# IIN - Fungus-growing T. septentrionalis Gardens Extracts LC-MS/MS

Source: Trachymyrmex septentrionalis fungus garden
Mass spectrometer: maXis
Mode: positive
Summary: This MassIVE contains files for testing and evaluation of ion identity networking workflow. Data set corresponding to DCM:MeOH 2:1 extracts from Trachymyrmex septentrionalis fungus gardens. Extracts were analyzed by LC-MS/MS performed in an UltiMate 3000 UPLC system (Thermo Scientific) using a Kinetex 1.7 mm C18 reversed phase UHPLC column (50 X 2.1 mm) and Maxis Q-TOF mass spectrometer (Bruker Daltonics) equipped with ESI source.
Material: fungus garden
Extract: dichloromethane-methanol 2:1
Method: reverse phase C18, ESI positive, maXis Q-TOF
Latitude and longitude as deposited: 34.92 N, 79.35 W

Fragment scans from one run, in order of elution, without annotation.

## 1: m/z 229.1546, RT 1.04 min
m/z = 99.941,114.089,118.066,131.996,138.086,142.095,143.041,182.083,183.086,184.086,196.082,196.781,212.117,213.119
Height = 14,8,14,7,4,6,7,7,22,32,8,3,100,6

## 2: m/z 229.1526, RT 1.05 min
m/z = 105.068,116.066,118.942,121.102,123.076,127.031,140.006,142.057,142.961,143.033,155.061,155.993,167.115,169.068,169.131,170.084,179.114,183.090,184.080,184.127,185.079,195.082,212.115,213.115
Height = 10,18,8,8,13,13,13,6,9,13,29,12,13,10,7,20,13,32,25,11,11,5,100,27

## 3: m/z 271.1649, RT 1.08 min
m/z = 128.027,128.116,130.085,135.128,138.126,151.113,162.119,178.120,179.103,179.130,180.094,180.139,182.116,183.137,184.145,190.124,190.153,191.127,207.152,208.150,209.155,211.133,216.039
Height = 14,5,16,6,19,8,19,16,12,4,4,71,5,15,8,28,13,19,100,26,10,13,7

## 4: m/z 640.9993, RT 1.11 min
m/z = 234.050,311.048,365.076,376.074,409.132,447.045,458.228,480.000,518.006,518.866,520.032,525.063,526.017,531.983,577.665,579.946,580.104,597.192,598.640,602.031,603.031,620.103,624.014,633.240,636.085
Height = 21,17,28,16,9,12,14,16,11,10,15,20,7,12,13,12,14,16,11,100,13,9,22,12,8

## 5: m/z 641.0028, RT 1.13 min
m/z = 175.029,300.986,339.073,402.929,421.193,448.071,450.945,455.976,495.084,498.071,517.911,540.044,562.929,581.958,582.013,583.200,599.614,602.015,617.977,619.985,626.994,638.231,640.998
Height = 16,16,12,10,20,16,8,10,14,24,9,6,8,22,10,8,14,100,12,14,10,15,31

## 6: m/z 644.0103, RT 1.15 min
m/z = 226.057,233.022,303.018,316.931,318.084,332.999,368.950,372.976,375.982,385.083,386.891,387.159,405.421,442.016,455.985,471.909,472.839,475.931,517.995,538.007,539.031,540.010,541.997,543.179,602.013,604.033,617.931,644.007
Height = 13,8,19,9,10,11,10,10,9,10,8,14,19,15,11,10,10,10,9,10,15,11,10,10,58,15,8,100

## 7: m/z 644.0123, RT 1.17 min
m/z = 175.029,272.991,311.010,312.854,314.112,316.906,367.131,391.977,394.090,396.275,435.940,438.078,451.897,480.006,530.279,551.358,582.012,599.225,599.962,602.016,602.073,603.011,604.036,620.025,639.984,640.937,642.264,644.012
Height = 11,10,12,13,11,8,16,11,9,11,10,11,11,10,10,22,26,8,8,39,12,21,10,13,18,10,12,100

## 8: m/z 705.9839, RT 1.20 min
m/z = 97.040,141.976,148.060,230.108,271.928,278.043,311.080,321.071,367.232,372.798,420.450,435.957,451.922,490.203,506.652,518.008,539.992,561.037,582.020,602.023,603.014,622.012,644.012,646.006,665.953,685.988,691.002,703.295
Height = 35,30,20,29,18,37,19,18,20,19,26,27,16,34,25,25,19,26,23,100,23,29,85,27,16,34,16,21

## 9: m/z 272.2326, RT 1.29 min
m/z = 100.110,139.082,144.118,162.125,163.044,193.030,195.047,196.851,198.979,199.178,204.943,207.143,209.017,209.164,210.133,210.162,225.161,227.144,227.174,228.173,250.944
Height = 44,5,7,3,3,3,6,5,6,6,2,6,2,56,5,17,5,4,100,15,4

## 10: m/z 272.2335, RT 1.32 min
m/z = 100.111,100.908,130.087,143.038,172.114,199.061,200.185,208.145,209.167,210.159,210.905,225.151,226.770,227.173,228.181,228.204,231.172,255.123
Height = 100,2,3,5,4,2,3,2,53,10,2,3,3,61,8,3,2,2

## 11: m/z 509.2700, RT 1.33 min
m/z = 154.120,178.055,223.103,232.092,249.154,249.214,250.017,250.171,327.076,335.096
Height = 4,8,8,4,100,10,10,11,9,6

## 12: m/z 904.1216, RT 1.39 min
m/z = 249.154,262.919,280.113,281.215,283.099,284.097,289.837,301.076,425.997,437.912,486.956,489.083,496.057,554.512,574.936,575.038,576.840,612.188,625.094,643.999,644.113,644.834,645.001,670.606,701.135,718.986,770.830,885.846
Height = 11,12,15,17,41,20,12,9,13,17,14,12,16,14,13,8,12,7,12,100,15,6,15,15,6,12,9,15

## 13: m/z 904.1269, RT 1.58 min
m/z = 197.125,259.015,261.123,281.208,283.107,284.103,354.986,355.134,385.005,403.964,405.144,421.010,427.144,450.972,473.054,503.019,505.394,520.143,571.172,595.160,622.035,628.162,644.005,645.006,669.204,705.986,724.003,747.077
Height = 10,15,11,28,56,17,9,9,12,9,10,11,12,17,15,11,14,14,9,10,13,12,100,14,14,41,11,10

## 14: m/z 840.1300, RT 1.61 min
m/z = 144.080,217.097,218.099,219.055,219.116,261.119,345.201,376.841,410.831,413.268,423.024,475.551,476.096,478.008,485.193,521.111,527.543,532.163,533.273,546.080,578.980,602.007,618.537,621.954,622.030,623.032,644.011,645.017
Height = 22,28,8,5,7,5,7,5,7,5,6,9,7,9,8,5,6,5,5,6,5,8,5,11,74,23,100,14

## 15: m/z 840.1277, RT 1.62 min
m/z = 186.040,217.086,219.095,383.001,406.682,412.882,428.940,441.993,450.047,467.222,488.539,501.039,513.947,537.102,545.161,546.681,576.015,622.029,623.030,644.010,645.021,645.047,645.277,692.169,718.373,728.214,760.041,837.216
Height = 9,12,7,7,9,11,7,7,8,8,9,8,7,7,9,8,8,96,19,100,7,7,9,7,9,7,8,7

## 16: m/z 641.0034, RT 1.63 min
m/z = 290.009,317.113,328.008,376.944,389.075,393.946,412.115,428.000,456.100,468.235,482.843,484.154,520.001,530.158,535.193,537.943,538.029,539.990,562.039,582.036,594.054,596.208,602.038,603.035,613.475,622.068,637.962,641.005
Height = 23,34,65,25,28,39,46,35,32,30,33,23,26,27,14,28,24,23,49,39,23,39,100,77,16,50,24,44

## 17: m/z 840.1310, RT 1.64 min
m/z = 144.057,144.073,217.098,218.098,249.899,271.082,296.017,305.992,375.898,432.143,432.954,456.992,461.075,468.937,477.147,485.172,545.093,602.012,604.042,606.286,622.028,641.514,644.011,645.022,646.008,646.746,679.102,778.149
Height = 7,13,10,8,8,6,6,6,7,5,11,9,5,6,6,7,6,6,7,6,65,8,100,13,5,5,5,7

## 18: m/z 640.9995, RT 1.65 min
m/z = 125.990,188.003,249.169,249.274,251.146,251.294,264.056,298.026,307.062,315.116,445.259,473.031,507.259,528.105,540.008,540.204,544.150,545.934,558.022,559.269,562.079,595.239,597.999,602.022,603.024,609.235,631.005
Height = 22,11,19,13,8,8,18,23,18,21,21,16,13,21,18,9,8,18,17,10,16,16,13,100,32,24,20

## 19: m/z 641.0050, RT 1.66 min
m/z = 192.079,219.116,243.122,252.069,255.102,294.141,297.132,299.954,329.118,342.676,372.126,394.188,397.112,439.122,453.204,463.365,519.005,521.030,537.224,557.880,562.002,581.370,602.018,603.026,622.056,625.250,637.977,641.004
Height = 15,10,10,9,8,8,9,10,10,8,14,11,10,8,11,9,9,14,11,9,13,8,100,22,11,9,11,17

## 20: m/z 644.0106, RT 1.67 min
m/z = 181.104,191.950,205.946,222.129,228.903,243.137,255.100,296.092,310.103,317.879,333.944,340.069,388.794,395.983,402.269,410.820,419.050,444.828,455.960,522.017,540.004,577.960,602.025,603.034,619.956,622.089,623.005,644.013
Height = 28,14,16,13,13,12,15,17,12,19,14,27,16,11,17,14,13,14,16,32,15,17,66,13,21,23,18,100

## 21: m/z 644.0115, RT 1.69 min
m/z = 129.938,155.046,238.078,268.923,287.938,304.232,308.040,319.990,320.985,344.190,403.167,425.080,430.110,431.974,452.183,477.108,518.001,530.818,540.066,542.001,575.944,576.132,599.958,602.019,603.005,637.956,642.005,644.011
Height = 10,10,13,13,13,18,13,23,18,16,16,16,17,12,12,13,17,13,12,11,13,11,13,49,12,13,13,100

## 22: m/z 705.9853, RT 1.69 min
m/z = 234.990,337.090,378.063,391.117,409.064,416.960,421.053,455.985,459.151,521.560,528.082,537.969,539.026,544.084,573.957,574.927,582.007,584.413,602.025,621.034,622.030,624.873,640.011,644.016,645.000,677.998,685.968,705.976
Height = 21,12,8,12,16,17,17,15,12,15,15,14,8,12,13,9,8,8,53,8,14,9,8,100,10,11,9,61

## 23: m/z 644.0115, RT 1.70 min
m/z = 120.976,190.844,311.939,322.887,356.114,371.965,381.091,398.958,416.064,419.785,435.979,443.306,468.787,472.745,477.960,518.019,519.031,540.002,542.983,547.078,561.999,580.220,582.014,590.070,601.897,602.025,620.935,644.013
Height = 8,9,6,8,6,9,7,6,10,8,8,7,12,7,7,15,10,12,9,6,15,7,7,6,9,56,11,100

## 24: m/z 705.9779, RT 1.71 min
m/z = 281.076,342.959,433.028,435.973,455.977,464.764,477.996,479.444,497.986,532.902,537.996,539.979,582.026,592.709,601.932,602.015,602.986,621.985,622.028,640.964,644.010,645.014,665.996,677.992,679.969,685.971,686.983,705.971
Height = 10,10,8,11,17,12,6,21,8,11,12,15,12,12,8,59,9,8,9,7,100,17,8,17,10,24,8,69

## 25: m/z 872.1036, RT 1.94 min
m/z = 192.848,250.809,251.075,251.229,332.138,370.879,378.009,390.459,454.991,479.834,479.885,522.042,527.024,530.474,622.043,632.847,644.012,645.001,645.933,680.233,693.965,714.890,728.727,743.120,751.232,802.001,829.009,865.001
Height = 14,15,10,16,7,14,12,15,9,11,11,6,8,10,11,9,100,25,7,12,8,12,8,12,7,7,14,6

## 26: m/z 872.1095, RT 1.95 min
m/z = 192.846,212.870,214.929,223.046,251.083,252.089,296.066,377.035,381.145,383.901,394.732,441.953,447.529,450.054,450.957,506.941,513.957,574.771,587.028,623.006,639.975,644.004,645.044,661.996,713.972,814.129,852.004,859.389
Height = 11,10,10,16,38,9,9,7,10,10,7,9,8,9,6,7,6,9,10,8,8,100,7,6,10,7,7,8

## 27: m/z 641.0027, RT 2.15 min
m/z = 174.197,270.971,293.038,313.078,324.940,367.144,374.896,383.124,385.125,411.698,422.087,464.138,488.104,518.012,522.112,539.994,570.226,574.039,582.003,596.143,601.909,601.964,602.026,603.057,606.102,619.974,622.026,641.000
Height = 15,32,20,14,17,18,15,20,20,21,15,22,11,20,19,15,18,19,22,21,26,24,100,20,13,13,12,22

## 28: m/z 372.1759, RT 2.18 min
m/z = 109.061,127.030,130.026,141.069,148.061,149.061,152.106,154.089,197.128,198.141,204.948,214.884,244.080,275.088,284.180,286.059,288.994,289.049,289.083,291.946,294.144,310.058,311.947,325.841,331.218,333.946,359.183
Height = 12,14,13,12,22,18,18,10,100,12,15,9,15,24,13,9,17,12,8,7,12,11,19,10,7,10,10

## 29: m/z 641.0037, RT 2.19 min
m/z = 214.119,269.072,300.983,392.717,412.038,417.011,448.148,450.228,454.004,480.531,484.100,518.014,538.035,539.975,540.017,547.963,570.185,581.988,582.025,583.010,599.963,601.249,602.032,602.936,603.019,603.071,638.135,640.998
Height = 22,19,20,17,20,11,10,11,12,14,12,10,11,20,16,15,14,18,31,10,15,16,100,16,56,18,9,40

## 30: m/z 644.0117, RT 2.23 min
m/z = 120.078,123.995,125.981,186.960,187.024,210.124,244.925,251.954,297.030,341.240,346.044,393.969,455.977,469.850,490.009,502.016,511.954,521.998,529.146,546.139,571.125,582.021,602.012,603.004,603.147,638.994,641.025,644.005
Height = 11,10,14,16,16,12,17,17,17,12,13,13,23,12,11,13,12,12,11,11,13,11,29,14,13,17,12,100
